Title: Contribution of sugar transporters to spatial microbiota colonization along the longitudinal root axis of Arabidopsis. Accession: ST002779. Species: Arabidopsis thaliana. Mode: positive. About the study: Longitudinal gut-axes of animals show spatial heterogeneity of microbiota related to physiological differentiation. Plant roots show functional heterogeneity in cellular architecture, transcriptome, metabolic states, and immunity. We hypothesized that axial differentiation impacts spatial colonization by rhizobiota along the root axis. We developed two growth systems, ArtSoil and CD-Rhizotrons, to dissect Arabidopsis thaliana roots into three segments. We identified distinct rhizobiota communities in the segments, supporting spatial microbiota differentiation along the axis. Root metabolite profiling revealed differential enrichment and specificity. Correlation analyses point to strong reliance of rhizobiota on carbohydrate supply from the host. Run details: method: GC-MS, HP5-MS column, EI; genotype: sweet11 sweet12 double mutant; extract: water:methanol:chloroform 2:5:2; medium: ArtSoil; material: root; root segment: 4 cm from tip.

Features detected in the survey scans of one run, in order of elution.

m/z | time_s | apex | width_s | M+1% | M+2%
285.1 | 560 | 5.6e3 | 2 | 25 | 12
174.1 | 560 | 3.3e3 | 2 | - | -
146.0 | 560 | 1.6e3 | 4 | - | -
241.1 | 561 | 6.9e3 | 1 | 20 | 9
255.1 | 561 | 3.4e3 | 1 | - | -
256.0 | 561 | 3.4e3 | 1 | - | -
99.0 | 561 | 2.7e3 | 2 | - | -
113.1 | 561 | 1.7e3 | 2 | - | -
143.0 | 562 | 3.1e3 | 2 | - | -
115.0 | 563 | 1.8e3 | 2 | - | -
429.1 | 563 | 2.2e3 | 2 | - | -
341.0 | 563 | 4.7e3 | 2 | 35 | 24
312.0 | 563 | 1.8e3 | 2 | - | -
103.0 | 565 | 3.9e3 | 2 | - | -
191.0 | 565 | 2.1e3 | 2 | - | -
193.0 | 567 | 1.8e3 | 2 | - | -
267.0 | 567 | 1.1e4 | 2 | - | -
268.0 | 567 | 3.5e3 | 2 | - | -
445.1 | 567 | 3.1e3 | 2 | 36 | 15
323.0 | 567 | 1.7e3 | 1 | 31 | -
355.1 | 567 | 1.4e4 | 1 | 34 | 22
443.2 | 567 | 9.9e3 | 1 | - | -
444.2 | 567 | 5.0e3 | 1 | - | -
268.9 | 567 | 2.3e3 | 2 | 26 | -
338.9 | 567 | 1.9e3 | 1 | 35 | -
224.0 | 567 | 1.8e3 | 2 | - | -
217.1 | 568 | 3.7e3 | 1 | 24 | -
225.0 | 569 | 1.5e3 | 2 | - | -
340.9 | 569 | 1.9e3 | 3 | - | -
119.0 | 570 | 2.3e3 | 2 | - | -
187.0 | 570 | 2.9e3 | 2 | 18 | -
60.9 | 570 | 2.3e3 | 2 | - | -
67.0 | 571 | 7.5e3 | 2 | - | -
171.1 | 571 | 3.4e3 | 1 | - | -
143.0 | 571 | 3.0e3 | 2 | - | -
104.9 | 571 | 2.2e3 | 3 | - | -
101.0 | 571 | 2.1e3 | 2 | - | -
185.0 | 571 | 2.0e3 | 2 | - | -
95.1 | 571 | 1.4e4 | 2 | - | -
96.1 | 571 | 1.4e4 | 2 | - | -
70.1 | 571 | 1.4e4 | 2 | - | -
82.1 | 571 | 1.1e4 | 2 | - | -
81.1 | 571 | 7.9e3 | 2 | - | -
157.1 | 571 | 6.8e3 | 2 | - | -
86.1 | 571 | 4.6e3 | 2 | - | -
159.0 | 571 | 2.6e3 | 2 | - | -
153.1 | 571 | 2.3e3 | 1 | - | -
141.0 | 571 | 1.8e3 | 1 | - | -
158.0 | 571 | 1.7e3 | 2 | - | -
141.1 | 571 | 1.9e3 | 2 | - | -
241.0 | 573 | 3.7e3 | 1 | 21 | -
208.0 | 573 | 2.6e3 | 5 | - | -
151.0 | 575 | 1.9e3 | 2 | - | -
174.0 | 576 | 5.0e3 | 2 | - | -
193.0 | 576 | 2.3e3 | 2 | - | -
146.1 | 576 | 3.2e3 | 1 | - | -
191.0 | 576 | 3.0e3 | 2 | - | -
119.0 | 576 | 2.7e3 | 3 | - | -
86.0 | 576 | 2.3e3 | 2 | - | -
70.0 | 576 | 2.2e3 | 2 | - | -
118.0 | 576 | 2.0e3 | 3 | - | -
87.0 | 576 | 1.8e3 | 1 | - | -
88.0 | 576 | 1.7e3 | 2 | - | -
89.0 | 576 | 1.6e3 | 2 | - | -
306.1 | 576 | 1.2e4 | 2 | 28 | 15
189.0 | 576 | 1.1e4 | 2 | - | -
116.0 | 576 | 1.1e4 | 2 | - | -
133.0 | 576 | 1.1e4 | 2 | - | -
216.0 | 576 | 8.8e3 | 2 | - | -
117.0 | 576 | 7.3e3 | 2 | - | -
132.0 | 576 | 6.5e3 | 2 | - | -
114.0 | 576 | 5.9e3 | 2 | - | -
103.0 | 576 | 5.4e3 | 2 | - | -
190.0 | 576 | 4.5e3 | 2 | - | -
115.0 | 576 | 4.0e3 | 2 | - | -
217.1 | 576 | 3.4e3 | 2 | - | -
163.1 | 576 | 2.9e3 | 1 | 18 | 24
172.0 | 576 | 2.6e3 | 2 | - | -
144.0 | 576 | 2.3e3 | 2 | - | -
85.0 | 576 | 1.9e3 | 2 | - | -
158.0 | 576 | 1.8e3 | 2 | - | -
129.0 | 576 | 1.5e3 | 2 | - | -
173.1 | 577 | 2.9e3 | 1 | - | -
266.9 | 579 | 5.0e3 | 2 | - | -
443.1 | 579 | 4.4e3 | 2 | - | -
267.9 | 579 | 1.8e3 | 1 | - | -
281.0 | 579 | 7.4e3 | 2 | 30 | 19
355.1 | 579 | 5.9e3 | 1 | 39 | 26
230.1 | 579 | 2.8e3 | 1 | 28 | -
444.1 | 579 | 2.3e3 | 2 | - | -
255.0 | 579 | 1.5e3 | 1 | - | -
129.0 | 580 | 2.0e3 | 2 | - | -
202.0 | 583 | 1.8e3 | 1 | - | -
247.0 | 586 | 2.2e3 | 2 | 21 | 10
116.0 | 586 | 1.7e3 | 2 | - | -
101.0 | 586 | 1.6e3 | 2 | - | -
136.1 | 588 | 2.3e3 | 2 | - | -
93.0 | 588 | 2.0e3 | 2 | - | -
95.0 | 588 | 2.0e3 | 2 | - | -
121.0 | 588 | 1.6e3 | 2 | - | -
240.0 | 588 | 3.9e3 | 1 | 21 | 10
267.0 | 589 | 5.9e3 | 2 | 24 | 21
281.0 | 589 | 8.4e3 | 2 | 32 | 23
355.0 | 589 | 5.8e3 | 2 | 38 | 26
443.1 | 589 | 3.9e3 | 2 | 48 | -
117.0 | 589 | 5.1e3 | 2 | - | -
306.1 | 589 | 1.8e3 | 2 | - | -
146.1 | 590 | 2.8e3 | 2 | - | -
111.1 | 590 | 4.5e3 | 2 | - | -
303.1 | 590 | 1.8e3 | 2 | - | -
145.1 | 590 | 1.1e4 | 2 | - | -
143.0 | 590 | 2.0e3 | 3 | - | -
219.0 | 590 | 1.7e3 | 2 | - | -
133.0 | 594 | 6.3e3 | 2 | - | -
204.1 | 594 | 2.9e3 | 2 | - | -
115.0 | 594 | 2.4e3 | 2 | - | -
174.0 | 594 | 1.6e3 | 2 | - | -
100.0 | 594 | 8.9e3 | 1 | - | -
129.0 | 594 | 8.8e3 | 2 | - | -
293.1 | 594 | 7.4e3 | 2 | - | -
202.1 | 594 | 6.4e3 | 1 | - | -
203.0 | 594 | 5.9e3 | 2 | - | -
320.1 | 594 | 5.4e3 | 2 | 30 | 19
132.0 | 594 | 3.4e3 | 2 | - | -
102.0 | 594 | 3.1e3 | 2 | - | -
294.0 | 594 | 2.9e3 | 1 | 23 | -
191.0 | 594 | 2.9e3 | 2 | - | -
230.0 | 594 | 2.3e3 | 2 | - | -
86.0 | 594 | 2.0e3 | 2 | - | -
160.0 | 594 | 1.6e3 | 2 | - | -
203.1 | 594 | 6.5e3 | 1 | - | -
114.0 | 594 | 2.5e3 | 2 | - | -
70.0 | 594 | 1.9e3 | 2 | - | -
159.0 | 594 | 1.6e3 | 2 | - | -
84.0 | 594 | 1.5e3 | 2 | - | -
128.1 | 594 | 1.2e4 | 2 | - | -
71.1 | 594 | 6.6e3 | 2 | - | -
85.1 | 594 | 4.9e3 | 2 | - | -
96.0 | 594 | 1.7e3 | 2 | - | -
172.0 | 594 | 1.7e3 | 2 | - | -
173.0 | 594 | 1.6e3 | 2 | - | -
98.0 | 594 | 1.5e3 | 2 | - | -
87.0 | 595 | 4.6e3 | 2 | - | -
89.0 | 595 | 3.7e3 | 2 | - | -
113.0 | 595 | 2.2e3 | 1 | - | -
99.1 | 595 | 2.2e3 | 2 | - | -
154.0 | 595 | 1.8e3 | 2 | - | -
228.1 | 595 | 5.6e3 | 2 | 20 | -
83.0 | 595 | 3.1e3 | 2 | - | -
97.0 | 595 | 2.7e3 | 2 | - | -
157.0 | 595 | 2.6e3 | 2 | - | -
171.0 | 595 | 2.3e3 | 4 | - | -
142.0 | 596 | 2.8e3 | 2 | - | -
268.1 | 596 | 1.6e3 | 2 | - | -
174.0 | 597 | 2.9e3 | 2 | 18 | -
242.0 | 597 | 3.2e3 | 1 | 28 | 18
228.0 | 598 | 1.6e3 | 2 | - | -
96.0 | 598 | 1.9e3 | 2 | - | -
337.1 | 599 | 3.4e3 | 2 | 36 | -
181.1 | 599 | 3.1e3 | 1 | 22 | -
156.0 | 599 | 3.0e3 | 2 | - | -
153.0 | 599 | 2.5e3 | 1 | - | -
238.0 | 599 | 1.8e3 | 2 | - | -
158.0 | 599 | 7.1e3 | 2 | - | -
133.0 | 599 | 4.2e3 | 2 | - | -
204.1 | 599 | 3.4e3 | 2 | - | -
233.0 | 599 | 3.3e3 | 1 | 27 | 15
205.0 | 599 | 2.9e3 | 2 | - | -
116.0 | 599 | 2.8e3 | 2 | - | -
323.0 | 599 | 1.5e3 | 2 | - | -
261.1 | 600 | 1.2e4 | 1 | 22 | 14
149.0 | 600 | 1.1e4 | 2 | - | -
191.0 | 600 | 5.2e3 | 2 | 24 | 25
267.9 | 600 | 4.7e3 | 2 | - | -
129.0 | 600 | 4.0e3 | 2 | - | -
97.0 | 600 | 3.7e3 | 2 | - | -
268.9 | 600 | 3.1e3 | 2 | 30 | 11
203.0 | 600 | 2.6e3 | 2 | - | -
186.0 | 600 | 2.3e3 | 2 | - | -
159.0 | 600 | 2.1e3 | 2 | - | -
189.0 | 600 | 2.0e3 | 1 | - | -
187.0 | 600 | 1.9e3 | 2 | - | -
248.9 | 600 | 1.7e3 | 1 | - | -
265.0 | 600 | 1.6e3 | 1 | - | -
250.9 | 600 | 1.5e3 | 2 | - | -
322.9 | 600 | 1.5e3 | 2 | - | -
443.2 | 600 | 8.6e3 | 2 | 43 | 25
339.0 | 600 | 2.6e3 | 2 | - | -
239.0 | 600 | 5.2e3 | 2 | 26 | 16
254.1 | 600 | 3.5e3 | 2 | - | -
83.0 | 600 | 1.7e3 | 3 | - | -
146.1 | 601 | 3.5e3 | 3 | - | -
72.1 | 602 | 9.3e3 | 2 | - | -
114.1 | 602 | 7.5e3 | 1 | - | -
128.1 | 602 | 5.4e3 | 2 | - | -
111.1 | 602 | 5.3e3 | 2 | - | -
143.1 | 602 | 5.1e3 | 2 | - | -
95.0 | 602 | 2.7e3 | 2 | - | -
185.0 | 602 | 1.8e3 | 2 | - | -
71.0 | 602 | 1.8e3 | 3 | - | -
145.1 | 602 | 1.3e4 | 2 | - | -
103.0 | 602 | 3.5e3 | 2 | - | -
219.0 | 602 | 2.4e3 | 2 | - | -
115.0 | 602 | 1.7e3 | 4 | - | -
117.0 | 602 | 3.4e3 | 2 | - | -
303.1 | 602 | 2.2e3 | 2 | 28 | 11
169.0 | 602 | 1.6e3 | 2 | - | -
243.0 | 603 | 2.3e3 | 2 | - | -
100.0 | 603 | 1.8e3 | 2 | - | -
213.0 | 603 | 2.2e3 | 2 | 24 | -
181.1 | 603 | 2.1e3 | 1 | - | -
139.0 | 603 | 2.8e3 | 1 | - | -
283.1 | 604 | 1.7e3 | 2 | - | -
337.1 | 604 | 1.6e3 | 2 | - | -
181.0 | 604 | 2.1e3 | 2 | - | -
220.1 | 604 | 1.1e4 | 1 | 24 | 10
102.0 | 604 | 2.5e3 | 2 | - | -
275.1 | 604 | 2.1e3 | 2 | 28 | -
154.1 | 604 | 3.3e3 | 2 | - | -
129.1 | 605 | 6.1e3 | 2 | - | -
141.0 | 605 | 3.4e3 | 2 | - | -
125.1 | 605 | 1.5e3 | 2 | - | -
159.1 | 605 | 3.2e3 | 2 | - | -
256.0 | 607 | 2.4e3 | 2 | 22 | 14
141.0 | 608 | 1.6e3 | 2 | - | -
97.0 | 608 | 2.1e3 | 2 | - | -
143.0 | 608 | 2.9e3 | 4 | - | -
103.0 | 609 | 3.1e3 | 3 | - | -
219.1 | 609 | 1.9e3 | 2 | - | -
229.0 | 609 | 2.7e3 | 2 | - | -
128.0 | 610 | 1.6e3 | 2 | - | -
114.1 | 610 | 5.1e3 | 2 | - | -
189.0 | 611 | 1.5e3 | 2 | - | -
139.9 | 612 | 1.7e3 | 2 | - | -
373.1 | 612 | 1.4e4 | 2 | 28 | 18
185.1 | 613 | 1.6e3 | 2 | - | -
74.1 | 613 | 4.1e3 | 3 | - | -
129.0 | 613 | 2.3e3 | 2 | - | -
118.0 | 613 | 1.7e3 | 2 | - | -
130.0 | 613 | 1.3e4 | 2 | - | -
117.0 | 613 | 9.2e3 | 2 | - | -
116.1 | 613 | 7.2e3 | 2 | - | -
245.0 | 613 | 3.7e3 | 2 | - | -
234.1 | 613 | 2.2e3 | 2 | 28 | -
146.0 | 613 | 2.0e3 | 3 | - | -
202.0 | 613 | 2.0e3 | 2 | - | -
144.0 | 613 | 1.9e3 | 2 | - | -
100.0 | 613 | 1.8e3 | 3 | - | -
221.0 | 613 | 1.8e3 | 2 | - | -
227.0 | 614 | 1.7e3 | 2 | - | -
102.0 | 614 | 3.9e3 | 2 | - | -
125.0 | 614 | 2.1e3 | 2 | - | -
258.0 | 615 | 1.9e3 | 1 | 28 | -
228.0 | 616 | 3.1e3 | 2 | 25 | 8
257.0 | 620 | 2.2e3 | 2 | 26 | 27
185.1 | 620 | 1.7e3 | 2 | - | -
129.1 | 620 | 2.2e3 | 2 | - | -
142.0 | 623 | 1.8e3 | 2 | - | -
129.1 | 623 | 2.6e3 | 2 | - | -
185.1 | 623 | 1.8e3 | 2 | - | -
70.0 | 624 | 2.0e3 | 2 | - | -
227.1 | 624 | 3.3e3 | 2 | - | -
201.0 | 624 | 2.0e3 | 2 | - | -
228.0 | 624 | 1.6e3 | 2 | - | -
257.0 | 626 | 3.8e3 | 2 | - | -
142.0 | 627 | 3.3e3 | 2 | - | -
258.1 | 627 | 1.7e3 | 2 | - | -
145.0 | 631 | 1.9e3 | 2 | - | -
229.1 | 631 | 1.1e4 | 2 | 17 | 11
132.0 | 631 | 3.5e3 | 2 | - | -
117.0 | 631 | 8.0e3 | 2 | 17 | -
129.0 | 631 | 3.2e3 | 2 | - | -
146.0 | 631 | 1.6e3 | 2 | - | -
218.1 | 632 | 3.1e3 | 2 | 25 | 14
142.0 | 632 | 2.8e3 | 2 | - | -
71.0 | 634 | 1.5e3 | 4 | - | -
103.0 | 634 | 2.4e3 | 4 | - | -
115.0 | 634 | 1.7e3 | 5 | - | -
224.1 | 634 | 8.9e3 | 2 | 18 | 6
82.0 | 634 | 1.8e3 | 2 | - | -
283.1 | 635 | 6.2e3 | 2 | 23 | 11
337.1 | 635 | 3.6e3 | 2 | 25 | 13
352.1 | 635 | 2.5e3 | 1 | 25 | -
70.0 | 635 | 2.3e3 | 3 | - | -
195.0 | 635 | 1.7e3 | 2 | 24 | -
129.0 | 635 | 6.6e3 | 2 | - | -
157.1 | 635 | 4.8e3 | 2 | 16 | -
111.0 | 635 | 1.8e3 | 2 | - | -
83.0 | 635 | 1.8e3 | 2 | - | -
209.0 | 636 | 2.5e3 | 2 | 19 | -
128.0 | 636 | 1.6e3 | 3 | - | -
350.1 | 638 | 4.8e3 | 1 | 34 | 17
141.0 | 642 | 1.6e3 | 1 | - | -
255.1 | 643 | 7.6e3 | 2 | 26 | 18
261.0 | 643 | 1.6e3 | 2 | 25 | -
71.1 | 643 | 5.4e3 | 2 | - | -
72.1 | 643 | 5.4e3 | 2 | - | -
110.0 | 644 | 2.5e3 | 2 | - | -
103.0 | 646 | 4.4e3 | 2 | - | -
191.0 | 646 | 2.4e3 | 2 | - | -
173.0 | 646 | 2.6e3 | 2 | - | -
172.0 | 646 | 2.2e3 | 2 | - | -
189.0 | 646 | 2.2e3 | 2 | 24 | -
229.1 | 647 | 4.8e3 | 2 | - | -
133.0 | 647 | 3.7e3 | 2 | - | -
100.0 | 647 | 2.2e3 | 2 | - | -
115.0 | 647 | 1.9e3 | 2 | - | -
139.1 | 647 | 6.1e3 | 2 | 12 | -
326.9 | 647 | 1.9e3 | 2 | - | -
257.0 | 647 | 1.5e3 | 1 | - | -
179.0 | 647 | 3.1e3 | 2 | - | -
211.0 | 647 | 2.1e3 | 2 | 18 | 25
142.0 | 649 | 4.6e3 | 2 | - | -
206.0 | 649 | 4.5e3 | 2 | - | -
101.0 | 649 | 2.4e3 | 2 | - | -
337.1 | 649 | 2.0e3 | 2 | 26 | 26
100.0 | 650 | 6.0e3 | 2 | - | -
243.0 | 650 | 3.7e3 | 2 | 27 | 21
352.1 | 650 | 1.9e3 | 1 | - | -
97.0 | 652 | 1.9e3 | 3 | - | -
173.0 | 652 | 2.4e3 | 2 | - | -
262.1 | 653 | 2.5e3 | 2 | - | -
172.0 | 653 | 1.9e3 | 2 | - | -
199.0 | 653 | 1.7e3 | 4 | - | -
249.9 | 653 | 1.8e3 | 2 | - | -
252.9 | 653 | 3.1e3 | 4 | - | -
385.0 | 654 | 9.7e3 | 2 | 35 | 26
248.9 | 654 | 6.2e3 | 2 | - | -
326.0 | 654 | 5.8e3 | 2 | - | -
267.0 | 654 | 4.9e3 | 4 | - | -
296.9 | 654 | 2.8e3 | 2 | - | -
294.9 | 654 | 2.8e3 | 2 | 30 | -
330.9 | 654 | 2.5e3 | 2 | 27 | -
310.9 | 654 | 2.3e3 | 2 | - | -
87.0 | 654 | 2.2e3 | 2 | - | -
488.1 | 654 | 1.9e3 | 2 | - | -
268.0 | 654 | 1.5e3 | 3 | - | -
355.0 | 654 | 1.5e3 | 2 | - | -
383.0 | 654 | 1.4e4 | 2 | 36 | -
251.0 | 654 | 5.4e3 | 2 | 28 | -
205.0 | 654 | 3.9e3 | 4 | - | -
487.1 | 654 | 3.6e3 | 2 | - | -
145.0 | 654 | 2.9e3 | 4 | - | -
312.9 | 654 | 2.5e3 | 2 | 20 | 29
156.0 | 654 | 2.4e3 | 2 | - | -
323.0 | 654 | 2.0e3 | 2 | - | -
402.9 | 654 | 1.6e3 | 2 | 26 | 27
271.0 | 654 | 6.9e3 | 2 | 24 | 16
98.0 | 654 | 1.9e3 | 2 | - | -
85.0 | 655 | 3.5e3 | 3 | - | -
72.1 | 655 | 1.1e4 | 2 | - | -
71.1 | 655 | 4.9e3 | 3 | - | -
115.0 | 655 | 3.7e3 | 2 | - | -
306.1 | 656 | 1.3e4 | 2 | - | -
319.1 | 656 | 1.2e4 | 2 | 31 | 14
143.0 | 656 | 1.1e4 | 2 | 18 | -
134.0 | 656 | 1.0e4 | 2 | - | -
305.1 | 656 | 7.4e3 | 2 | - | -
203.0 | 656 | 5.2e3 | 2 | - | -
135.0 | 656 | 5.1e3 | 2 | - | -
116.0 | 656 | 4.9e3 | 2 | - | -
163.0 | 656 | 4.4e3 | 2 | - | -
132.0 | 656 | 3.1e3 | 4 | - | -
61.0 | 656 | 2.8e3 | 2 | - | -
260.0 | 656 | 2.7e3 | 2 | 28 | 17
105.0 | 656 | 2.4e3 | 2 | - | -
291.0 | 656 | 1.8e3 | 2 | - | -
178.0 | 656 | 1.7e3 | 2 | - | -
129.0 | 656 | 5.6e3 | 2 | - | -
204.0 | 656 | 3.2e3 | 2 | - | -
99.0 | 656 | 2.6e3 | 3 | - | -
70.0 | 656 | 2.0e3 | 3 | - | -
155.0 | 656 | 1.9e3 | 4 | - | -
350.1 | 656 | 1.6e3 | 2 | 30 | -
157.0 | 656 | 1.5e3 | 3 | - | -
151.0 | 656 | 2.9e3 | 2 | - | -
84.0 | 657 | 3.6e3 | 2 | - | -
243.0 | 658 | 2.0e3 | 2 | - | -
109.0 | 659 | 2.3e3 | 2 | - | -
97.1 | 660 | 5.7e3 | 3 | - | -
95.0 | 660 | 1.8e3 | 3 | - | -
99.1 | 660 | 4.4e3 | 4 | - | -
123.1 | 660 | 3.3e3 | 2 | - | -
81.0 | 660 | 1.9e3 | 3 | - | -
179.1 | 660 | 1.5e3 | 2 | - | -
174.1 | 661 | 1.0e4 | 2 | - | -
146.0 | 661 | 3.8e3 | 2 | - | -
175.1 | 661 | 2.4e3 | 2 | - | -
103.0 | 661 | 7.0e3 | 2 | 14 | 28
88.0 | 661 | 2.9e3 | 2 | - | -
67.0 | 661 | 2.4e3 | 4 | - | -
87.0 | 661 | 1.9e3 | 2 | - | -
89.0 | 661 | 1.5e3 | 3 | - | -
145.0 | 662 | 2.5e3 | 2 | - | -
86.0 | 662 | 1.8e3 | 4 | - | -
161.1 | 662 | 8.4e3 | 2 | 16 | 14
243.1 | 662 | 8.3e3 | 2 | 20 | 11
115.1 | 662 | 7.1e3 | 2 | - | -
100.0 | 662 | 5.8e3 | 2 | - | -
101.0 | 662 | 5.2e3 | 2 | - | -
